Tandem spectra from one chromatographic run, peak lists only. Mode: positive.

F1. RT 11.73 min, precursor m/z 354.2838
Product m/z	I(rel)
103.1111	100
175.1195	86
337.3190	22
163.1546	2
119.1092	1
335.2751	1

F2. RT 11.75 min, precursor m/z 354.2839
Product m/z	I(rel)
103.1119	100
175.1259	83
337.3307	19
335.3734	2
163.1400	2
322.2269	1
119.1057	1

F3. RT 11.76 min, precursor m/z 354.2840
Product m/z	I(rel)
103.1101	100
175.0755	80
337.3443	19
163.1197	1
335.2421	1
119.1367	1

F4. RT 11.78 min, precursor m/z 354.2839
Product m/z	I(rel)
103.1301	100
175.0941	83
337.3103	21
322.2342	1
163.2005	1

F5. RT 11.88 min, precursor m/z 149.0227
Product m/z	I(rel)
117.0425	100
121.0649	96
119.0228	34
93.1265	17
105.1333	12
107.1134	11
131.0618	9
84.9847	7
81.0805	6
116.1106	4
144.9871	3
102.0934	3
135.0755	3
122.0285	3
95.0974	2
79.0132	2
119.9792	2
109.1092	1

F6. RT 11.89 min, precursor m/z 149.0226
Product m/z	I(rel)
117.0036	100
121.0520	98
118.9983	34
107.1221	17
132.1702	6
85.0229	5
134.0323	5
128.9943	3
130.0945	3
105.1203	3
133.0908	2
118.0057	2
144.9958	2
106.0744	2
134.9787	2
67.0956	2
81.1120	2
115.1011	1
79.0476	1
56.9593	1

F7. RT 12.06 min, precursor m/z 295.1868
Product m/z	I(rel)
232.8837	100
183.0691	68
277.2589	47
263.2335	23
251.0451	9
265.1374	8
249.3138	6
259.2300	5
233.8922	5
219.0947	5
223.1057	4
267.2031	4
253.3050	4
250.2918	3
280.2170	3
237.2649	3
199.1365	2
238.2429	2
171.1298	2
225.2559	2
239.2162	2
235.1683	2
266.1272	2
207.2404	2
179.1604	2
159.1200	1
197.2489	1
185.1853	1

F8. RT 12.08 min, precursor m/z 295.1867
Product m/z	I(rel)
232.8947	100
183.0632	68
277.2938	55
263.3078	24
265.0606	10
267.2668	8
251.0599	8
245.3088	6
259.2224	5
234.0180	5
218.8708	5
264.3009	4
203.1169	3
249.2446	3
171.1386	3
278.3386	3
250.2228	3
165.1963	3
237.1897	3
254.1936	2
279.3109	2
235.1962	2
185.1862	2
211.1781	2
161.1752	2
225.1941	2
236.0393	1
142.9529	1

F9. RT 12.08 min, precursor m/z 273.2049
Product m/z	I(rel)
161.0576	100
143.0589	80
241.1693	16
129.0663	6
111.1420	4
255.2775	3
215.1488	3
228.1821	2
229.1696	2
245.1480	2
227.1326	2
230.1397	2
243.0983	2
162.1752	1
240.1805	1
242.1929	1
214.1760	1

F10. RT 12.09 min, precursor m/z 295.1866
Product m/z	I(rel)
232.9346	100
183.0620	90
277.2965	37
265.2133	12
223.0342	6
251.0777	6
278.2725	5
221.2648	5
233.9441	4
254.3039	3
281.1180	3
250.2899	3
235.1952	3
237.2101	3
183.7852	3
171.1267	3
218.9925	3
211.0652	2
245.2874	2
189.1396	2
225.2432	2
253.2628	2
264.2706	2
191.1834	2
252.2770	2
157.1283	1
185.2203	1
267.2572	1

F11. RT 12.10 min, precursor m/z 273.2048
Product m/z	I(rel)
161.0661	100
143.0541	73
241.1539	16
129.0871	6
111.1154	4
228.1597	3
215.1650	2
227.1315	2
230.1468	2
255.2167	2
245.1382	2
242.0945	2
229.1027	1
201.0535	1
216.1208	1

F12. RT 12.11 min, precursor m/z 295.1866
Product m/z	I(rel)
232.9287	100
183.0785	86
277.2746	44
263.3054	18
265.1133	15
250.9897	7
233.8904	5
264.1342	5
171.2149	5
249.1916	5
250.2366	5
211.2513	5
278.2665	5
223.0940	4
237.2086	4
280.2894	3
231.2390	3
259.0965	3
193.1158	3
197.1017	3
219.0210	3
267.1872	3
266.2094	2
185.2192	2
225.2071	2
175.0848	2
240.0532	2
179.2104	2

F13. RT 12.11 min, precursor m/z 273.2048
Product m/z	I(rel)
161.0677	100
143.0408	81
241.1635	16
129.0504	5
111.0178	5
230.0951	4
228.1612	3
255.2791	3
215.1435	3
229.2097	3
217.2124	2
231.2404	2
245.0902	2
227.1889	2
243.1867	1

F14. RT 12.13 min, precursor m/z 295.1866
Product m/z	I(rel)
232.8616	100
183.0301	96
277.2451	48
263.2746	24
264.8729	14
267.2094	12
250.8360	10
233.9125	7
249.2001	7
245.2336	7
259.2766	6
218.8773	5
266.0596	5
254.1677	5
211.1237	4
221.2157	4
224.0655	4
278.1184	4
235.1249	3
223.2055	3
165.1634	3
163.0906	3
231.2579	3
293.2559	2
237.1863	2
133.1178	2
143.1253	2
177.1077	2

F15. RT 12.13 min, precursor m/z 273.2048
Product m/z	I(rel)
161.0806	100
143.0639	77
241.1484	19
129.0460	6
111.0560	4
228.1747	3
255.2010	3
229.1588	3
230.1842	2
243.1509	2
217.1454	1
215.1373	1
259.1519	1
242.1841	1
227.2487	1
161.9472	1

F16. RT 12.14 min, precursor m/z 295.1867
Product m/z	I(rel)
232.9250	100
183.0409	83
277.2270	35
263.2661	19
265.0851	15
267.1551	7
171.1577	6
252.2127	6
238.1404	5
233.9591	5
223.0020	5
280.2953	4
253.2650	4
218.7857	4
250.2463	4
225.1979	4
249.2342	4
264.3321	4
250.9745	4
211.1497	4
235.1306	3
240.2179	2
239.2115	2
207.0909	2
224.2067	2
199.2555	2
179.0819	2
99.1250	2

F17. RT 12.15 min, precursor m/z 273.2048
Product m/z	I(rel)
161.0440	100
143.0423	67
241.1400	17
129.0283	6
111.1481	3
229.0351	3
255.2398	3
230.1143	3
228.1173	3
215.2192	2
243.0972	2
227.1473	2
231.1876	2
216.2538	1
115.0956	1
245.1704	1
217.1925	1
244.2965	1
240.1264	1

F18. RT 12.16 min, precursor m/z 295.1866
Product m/z	I(rel)
232.8737	100
183.0761	68
277.3030	30
263.3006	17
251.0241	10
265.2052	7
236.9901	5
249.1811	5
264.1923	4
253.3167	4
279.1931	4
266.3228	3
267.2853	3
233.9767	3
231.2814	2
218.9792	2
276.3416	2
238.2437	2
197.0856	2
250.2878	2
235.1947	2
223.1709	2
185.1707	2
225.2768	2
251.7313	2
239.1903	1
177.1708	1
141.1412	1

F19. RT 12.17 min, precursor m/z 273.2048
Product m/z	I(rel)
161.0530	100
143.0773	74
241.2036	13
255.1911	6
129.1339	6
230.1437	4
111.0979	4
228.2658	4
227.1327	3
229.1461	3
243.0475	2
215.2162	2
231.1302	2
214.2157	1
259.1978	1
245.2082	1
216.1940	1

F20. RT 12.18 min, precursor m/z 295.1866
Product m/z	I(rel)
232.9077	100
183.0545	67
277.2665	28
263.2810	20
265.0788	9
233.9360	7
251.0014	6
267.2362	5
252.1832	4
250.2185	4
223.0860	4
264.2568	4
219.0106	4
237.1769	4
278.2485	4
221.2417	4
235.1914	3
276.2815	3
249.2361	3
253.1867	3
279.2588	3
258.9162	3
161.1683	3
266.1977	2
137.1635	2
254.2151	2
225.1686	2
236.1875	2

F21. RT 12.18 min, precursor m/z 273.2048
Product m/z	I(rel)
161.0981	100
143.1275	74
241.1073	15
129.0975	7
229.2410	4
230.2251	4
255.2607	3
215.2478	3
243.0890	3
242.0097	2
245.1975	2
263.7646	2
244.2409	2
231.2517	1
259.0914	1
235.8305	1
189.1829	1
217.1411	1

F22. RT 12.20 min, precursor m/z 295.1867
Product m/z	I(rel)
232.9236	100
183.0223	53
277.2477	25
263.2687	15
251.1675	9
267.2744	8
265.0757	8
233.9082	6
250.2382	5
249.2237	5
253.2806	3
245.2809	3
218.9004	3
238.2979	3
237.2307	3
149.1833	3
266.1513	3
161.1687	3
223.1213	3
199.1962	2
264.2536	2
280.3439	2
244.1686	2
179.0961	2
239.2245	2
163.2061	2
202.9131	2
211.1366	2

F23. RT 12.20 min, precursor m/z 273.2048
Product m/z	I(rel)
161.0645	100
143.0728	76
241.1743	17
129.0254	6
230.1730	4
228.2385	4
245.1778	4
255.2329	3
229.1598	3
227.1537	3
111.0713	3
263.9151	3
215.2416	2
243.0272	2
231.2084	2
242.2617	2
214.0764	2
203.1110	2
216.2409	2
240.2627	1

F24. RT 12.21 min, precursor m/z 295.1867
Product m/z	I(rel)
232.8736	100
183.0411	52
277.3160	24
263.2156	18
265.1274	14
250.8191	12
233.8977	7
262.2472	6
264.2486	5
238.2607	5
259.1505	4
218.9839	4
267.2194	3
211.0945	3
197.1584	3
237.1962	2
266.3356	2
279.2304	2
151.1365	2
185.1427	2
193.2109	2
278.2400	2
133.1249	2
253.2250	2
199.2320	2
225.1874	1
167.1491	1
255.2692	1

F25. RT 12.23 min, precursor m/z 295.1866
Product m/z	I(rel)
232.8721	100
183.0088	44
277.3426	24
263.0390	18
251.0438	8
265.1764	7
264.1058	6
234.0609	5
280.2026	5
267.1181	4
165.1300	4
239.1502	3
245.3009	3
238.2942	3
266.2373	3
252.2690	2
237.2405	2
218.9027	2
179.2304	2
221.2110	2
200.1539	2
254.1303	2
235.0734	2
223.0564	2
225.1467	2
171.0019	2
259.0648	2
211.0014	2

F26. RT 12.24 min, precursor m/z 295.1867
Product m/z	I(rel)
232.8925	100
183.0533	35
277.2972	23
263.1127	18
265.1078	12
251.0720	7
233.9203	5
267.2674	4
218.9666	4
264.1706	3
237.1815	3
259.1462	3
245.2944	3
252.0641	3
223.0803	2
280.2307	2
207.2220	2
266.2607	2
235.2875	2
254.3172	2
253.2834	2
203.0826	1
278.2192	1
281.3024	1
225.2225	1
211.2079	1
221.2675	1

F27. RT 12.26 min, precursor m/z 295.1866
Product m/z	I(rel)
232.8947	100
183.0392	38
277.2902	20
263.2881	13
264.8812	9
233.8965	6
251.0945	6
218.9770	5
238.2413	4
267.1866	3
223.1210	3
249.2656	2
262.2240	2
281.1230	2
266.3182	2
237.2209	1
111.1477	1
235.2014	1
221.2808	1
278.3091	1
211.2319	1
241.2093	1
171.1387	1
179.2170	1

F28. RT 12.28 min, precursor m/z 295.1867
Product m/z	I(rel)
232.9331	100
183.0803	41
263.3169	14
265.0957	12
251.1240	6
264.2960	6
233.9383	5
238.2385	4
219.0590	3
267.2585	3
237.2882	3
280.2838	3
266.3176	3
278.3450	3
223.0678	2
252.2176	2
239.1894	2
203.0388	2
253.2677	2
235.2087	2
259.2870	2
171.1252	2
288.0791	2
279.1819	1
199.1750	1
285.8647	1
155.1306	1
217.2294	1

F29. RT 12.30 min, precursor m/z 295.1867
Product m/z	I(rel)
232.9037	100
183.0682	32
277.3181	20
263.2559	13
265.1072	12
251.1426	7
233.9451	5
264.1724	4
267.2113	4
259.2591	4
218.9832	3
237.1139	3
249.2412	3
252.1917	3
253.2002	2
268.1956	2
280.2432	2
279.2441	2
239.2429	2
278.1966	2
199.0791	2
245.2904	2
223.0859	1
235.2270	1
171.0703	1
266.1295	1
202.9399	1
286.7766	1

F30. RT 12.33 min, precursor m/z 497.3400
Product m/z	I(rel)
478.6595	100
479.5867	61
185.1848	4
480.3058	2
258.2232	1

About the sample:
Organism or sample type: Homo sapiens
Acquired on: LTQ Orbitrap Velos (Thermo Scientific)
Sample: material: maternal plasma
Project: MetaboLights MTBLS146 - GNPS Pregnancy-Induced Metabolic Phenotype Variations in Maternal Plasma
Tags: Homo sapiens
Accession: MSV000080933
